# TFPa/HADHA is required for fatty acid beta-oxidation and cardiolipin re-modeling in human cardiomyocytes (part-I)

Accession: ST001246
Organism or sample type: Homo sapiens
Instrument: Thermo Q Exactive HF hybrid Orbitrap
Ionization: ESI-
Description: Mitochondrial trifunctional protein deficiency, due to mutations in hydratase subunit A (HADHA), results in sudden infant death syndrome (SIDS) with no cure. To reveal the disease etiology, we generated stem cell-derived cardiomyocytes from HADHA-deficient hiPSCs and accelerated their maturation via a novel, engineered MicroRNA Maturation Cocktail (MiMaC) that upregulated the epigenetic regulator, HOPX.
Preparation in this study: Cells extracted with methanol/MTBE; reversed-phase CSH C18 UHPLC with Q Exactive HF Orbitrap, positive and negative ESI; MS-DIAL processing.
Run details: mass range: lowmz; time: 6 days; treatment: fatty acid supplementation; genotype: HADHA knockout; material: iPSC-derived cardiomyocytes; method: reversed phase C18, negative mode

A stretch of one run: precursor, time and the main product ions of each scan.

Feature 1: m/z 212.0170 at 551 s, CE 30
["92.049","29";"136.043","21";"141.000","32";"146.097","45";"148.112","100";"156.012","19";"212.014","7"]

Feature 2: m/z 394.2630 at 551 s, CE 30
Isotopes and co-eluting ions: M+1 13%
["90.106","46";"130.562","54";"139.364","53";"167.505","56";"219.843","53";"220.725","100"]

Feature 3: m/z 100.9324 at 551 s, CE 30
["76.983","1";"100.932","100"]

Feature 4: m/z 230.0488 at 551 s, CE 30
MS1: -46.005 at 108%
["131.822","71";"139.025","63";"146.992","65";"184.042","100"]

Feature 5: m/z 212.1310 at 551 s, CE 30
["92.049","30";"136.043","22";"141.000","29";"146.096","43";"148.112","100";"156.011","20"]

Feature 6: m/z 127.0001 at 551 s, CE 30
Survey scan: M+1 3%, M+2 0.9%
["84.990","100";"93.786","74";"109.099","83";"121.442","77"]

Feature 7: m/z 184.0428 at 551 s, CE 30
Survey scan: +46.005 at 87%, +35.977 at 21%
["76.969","5";"94.979","3";"99.092","1";"116.927","1";"157.051","1";"164.016","1";"166.032","12";"182.027","1";"184.043","100"]

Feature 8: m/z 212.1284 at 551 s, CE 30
["92.049","27";"136.043","21";"141.000","29";"146.096","42";"148.112","100";"156.012","17"]

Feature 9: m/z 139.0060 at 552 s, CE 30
["96.959","100";"139.005","32"]

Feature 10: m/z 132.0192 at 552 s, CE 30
["77.013","100";"105.045","76"]

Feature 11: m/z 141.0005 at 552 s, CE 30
["72.511","91";"94.180","100"]

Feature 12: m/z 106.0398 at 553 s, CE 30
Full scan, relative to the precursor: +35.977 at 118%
["88.205","3";"106.040","100"]

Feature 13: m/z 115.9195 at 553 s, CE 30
["70.997","7";"89.013","39";"99.925","15";"105.097","7";"115.919","100"]

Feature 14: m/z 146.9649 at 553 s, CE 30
["100.074","93";"104.119","100"]

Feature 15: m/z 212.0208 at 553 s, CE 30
["92.049","29";"134.027","6";"136.043","21";"141.001","28";"146.096","42";"148.112","100";"156.011","22"]

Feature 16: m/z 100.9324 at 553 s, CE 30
["99.925","64";"100.932","100";"100.952","1"]

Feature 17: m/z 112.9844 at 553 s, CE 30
["72.968","85";"75.045","82";"76.972","73";"80.055","73";"81.110","87";"93.125","100";"94.026","73";"98.900","76"]

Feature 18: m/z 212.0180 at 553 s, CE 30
["92.049","28";"136.043","21";"141.000","28";"146.096","43";"148.112","100";"156.012","20"]

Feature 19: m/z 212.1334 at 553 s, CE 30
["92.049","30";"136.043","22";"141.000","28";"146.096","44";"148.112","100";"156.011","19";"212.137","7"]

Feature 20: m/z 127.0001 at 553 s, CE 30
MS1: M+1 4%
["77.986","100"]

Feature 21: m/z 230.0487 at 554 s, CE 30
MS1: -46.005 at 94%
["73.995","43";"89.934","44";"184.042","100";"200.487","43";"218.512","76"]

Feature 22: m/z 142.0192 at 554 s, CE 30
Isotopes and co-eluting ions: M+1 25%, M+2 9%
["124.986","100";"128.777","99"]

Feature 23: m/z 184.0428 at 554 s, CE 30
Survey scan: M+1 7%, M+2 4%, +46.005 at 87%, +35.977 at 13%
["74.949","1";"76.037","1";"76.969","5";"94.979","3";"157.051","1";"164.016","1";"166.032","15";"182.026","3";"184.043","100"]

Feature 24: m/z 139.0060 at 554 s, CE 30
["86.828","4";"96.959","100";"119.504","4";"131.354","4";"139.006","48"]

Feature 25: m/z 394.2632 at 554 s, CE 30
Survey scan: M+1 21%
["183.954","47";"219.184","100";"219.207","41";"363.376","45"]

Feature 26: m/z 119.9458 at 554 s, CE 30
["120.019","11";"120.055","100";"120.342","7"]

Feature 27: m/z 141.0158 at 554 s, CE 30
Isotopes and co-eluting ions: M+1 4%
["111.109","100"]

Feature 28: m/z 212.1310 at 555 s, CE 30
["92.049","26";"134.027","5";"136.043","23";"141.001","31";"146.097","42";"148.112","100";"156.012","22"]

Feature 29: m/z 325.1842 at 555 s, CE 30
["92.927","1";"140.844","1";"183.013","1";"188.971","2";"193.969","1";"325.185","100"]

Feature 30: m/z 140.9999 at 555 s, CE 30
["97.850","100";"102.405","95"]

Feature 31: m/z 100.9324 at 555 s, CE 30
["99.925","67";"100.932","100"]

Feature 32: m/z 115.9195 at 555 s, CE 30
["89.013","39";"99.924","28";"115.920","100"]

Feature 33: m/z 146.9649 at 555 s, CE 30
["84.920","100";"94.720","98"]

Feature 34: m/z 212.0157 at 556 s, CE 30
["92.049","27";"134.027","5";"136.043","23";"141.001","31";"146.096","46";"148.112","100";"156.012","21"]

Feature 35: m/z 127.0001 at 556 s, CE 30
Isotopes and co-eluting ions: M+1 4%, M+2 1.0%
["80.530","100"]

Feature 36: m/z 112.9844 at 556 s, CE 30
["98.433","100"]

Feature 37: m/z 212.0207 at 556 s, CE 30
["92.049","32";"134.027","7";"136.043","23";"141.001","31";"146.096","44";"148.112","100";"156.011","23"]

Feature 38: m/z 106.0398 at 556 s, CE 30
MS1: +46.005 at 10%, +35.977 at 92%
["106.040","100"]

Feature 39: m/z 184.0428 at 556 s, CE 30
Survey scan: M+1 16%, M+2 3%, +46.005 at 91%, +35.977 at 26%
["76.969","5";"94.979","3";"148.021","1";"157.052","1";"166.032","14";"182.027","2";"184.043","100"]

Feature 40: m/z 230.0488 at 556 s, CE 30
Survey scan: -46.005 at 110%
["106.252","48";"113.216","51";"184.043","100";"192.823","45";"218.508","76";"218.528","82"]

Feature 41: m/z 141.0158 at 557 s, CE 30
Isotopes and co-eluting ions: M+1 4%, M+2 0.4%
["129.757","89";"135.791","100"]

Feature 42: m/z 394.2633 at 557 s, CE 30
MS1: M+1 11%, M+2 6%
["72.102","37";"160.833","38";"192.012","37";"219.187","100"]

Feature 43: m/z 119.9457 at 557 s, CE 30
["78.294","100";"84.492","82";"114.549","90"]

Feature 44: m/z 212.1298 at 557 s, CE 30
["92.049","30";"136.043","22";"141.000","32";"146.097","49";"148.112","100";"156.011","22"]

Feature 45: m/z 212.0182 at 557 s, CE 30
["92.049","28";"136.043","20";"141.001","28";"146.097","44";"148.112","100";"156.012","20"]

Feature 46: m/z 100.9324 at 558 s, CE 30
["99.925","67";"100.932","100"]

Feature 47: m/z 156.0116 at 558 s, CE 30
["74.901","1";"78.972","1";"84.077","1";"88.003","2";"92.049","42";"115.029","1";"129.045","2";"156.012","100"]

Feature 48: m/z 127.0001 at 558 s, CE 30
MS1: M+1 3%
["71.002","84";"74.091","86";"83.885","77";"85.891","81";"87.972","73";"91.017","76";"94.958","68";"108.855","69";"110.146","71";"115.149","72";"118.996","78";"124.877","100"]

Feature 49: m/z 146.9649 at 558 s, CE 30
["74.887","81";"96.664","100"]

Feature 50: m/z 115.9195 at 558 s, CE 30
["88.930","6";"89.013","30";"99.925","8";"115.920","100"]

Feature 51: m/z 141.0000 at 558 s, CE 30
["71.464","83";"84.268","93";"90.395","91";"112.682","100"]

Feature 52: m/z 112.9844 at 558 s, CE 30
["77.893","100";"95.329","80"]

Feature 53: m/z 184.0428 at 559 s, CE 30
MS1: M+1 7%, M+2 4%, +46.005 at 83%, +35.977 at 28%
["76.969","6";"78.984","1";"94.979","3";"157.051","1";"166.032","13";"182.027","1";"184.043","100"]

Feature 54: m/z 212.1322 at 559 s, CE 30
["92.049","30";"134.027","6";"136.043","20";"141.000","33";"146.096","47";"148.112","100";"156.011","19"]

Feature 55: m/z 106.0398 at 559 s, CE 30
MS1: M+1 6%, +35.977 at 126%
["89.861","3";"90.469","4";"106.040","100"]

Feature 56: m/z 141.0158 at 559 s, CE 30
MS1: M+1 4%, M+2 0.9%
["73.868","80";"87.317","100";"115.104","96"]

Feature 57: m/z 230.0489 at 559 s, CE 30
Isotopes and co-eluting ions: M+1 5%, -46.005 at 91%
["74.392","53";"88.219","43";"184.042","100";"203.974","50";"218.506","62";"218.527","96"]

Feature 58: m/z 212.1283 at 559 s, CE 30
["92.049","28";"136.043","22";"141.001","31";"146.097","42";"148.112","100";"156.012","17"]

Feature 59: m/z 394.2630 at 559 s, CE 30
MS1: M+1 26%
["112.952","56";"191.101","51";"218.083","100";"265.323","49";"369.431","52"]

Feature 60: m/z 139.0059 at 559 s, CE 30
["83.460","4";"96.959","100";"139.006","30"]

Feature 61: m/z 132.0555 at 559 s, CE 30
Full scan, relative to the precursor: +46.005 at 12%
["74.098","18";"77.013","36";"91.029","34";"132.056","100"]

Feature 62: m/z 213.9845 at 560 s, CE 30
["92.049","31";"138.038","20";"142.996","26";"146.097","42";"148.112","100";"150.119","10";"158.007","18"]

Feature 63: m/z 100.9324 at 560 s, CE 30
["99.925","64";"99.979","1";"100.932","100"]

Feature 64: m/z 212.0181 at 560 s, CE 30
["92.049","28";"134.027","7";"136.043","20";"141.000","32";"146.096","44";"148.112","100";"156.012","21"]

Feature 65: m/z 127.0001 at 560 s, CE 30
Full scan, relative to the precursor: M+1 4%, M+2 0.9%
["81.876","100";"111.246","80"]

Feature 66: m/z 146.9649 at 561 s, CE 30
["75.088","100";"76.169","80";"114.077","87";"126.948","93"]

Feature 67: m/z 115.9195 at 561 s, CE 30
["89.013","43";"99.925","26";"115.919","100"]

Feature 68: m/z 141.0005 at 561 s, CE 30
["72.384","88";"93.740","100"]

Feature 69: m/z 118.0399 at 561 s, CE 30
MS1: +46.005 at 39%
["90.954","9";"91.029","24";"97.133","10";"100.925","20";"118.040","100"]

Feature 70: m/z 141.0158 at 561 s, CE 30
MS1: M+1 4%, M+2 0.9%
["73.378","80";"88.654","67";"125.519","74";"141.019","100"]

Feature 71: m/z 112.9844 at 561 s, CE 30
["78.458","91";"82.734","93";"97.874","100"]

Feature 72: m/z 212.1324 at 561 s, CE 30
["92.049","30";"136.043","23";"141.000","30";"146.096","45";"148.112","100";"156.011","20";"212.136","8"]

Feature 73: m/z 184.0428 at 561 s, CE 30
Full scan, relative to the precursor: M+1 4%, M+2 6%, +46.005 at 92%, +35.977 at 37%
["76.969","6";"94.979","3";"99.969","1";"157.051","1";"164.016","1";"166.032","15";"182.028","1";"184.043","100"]

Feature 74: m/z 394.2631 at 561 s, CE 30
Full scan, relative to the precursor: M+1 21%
["128.925","78";"216.988","100";"321.834","83";"365.087","76"]
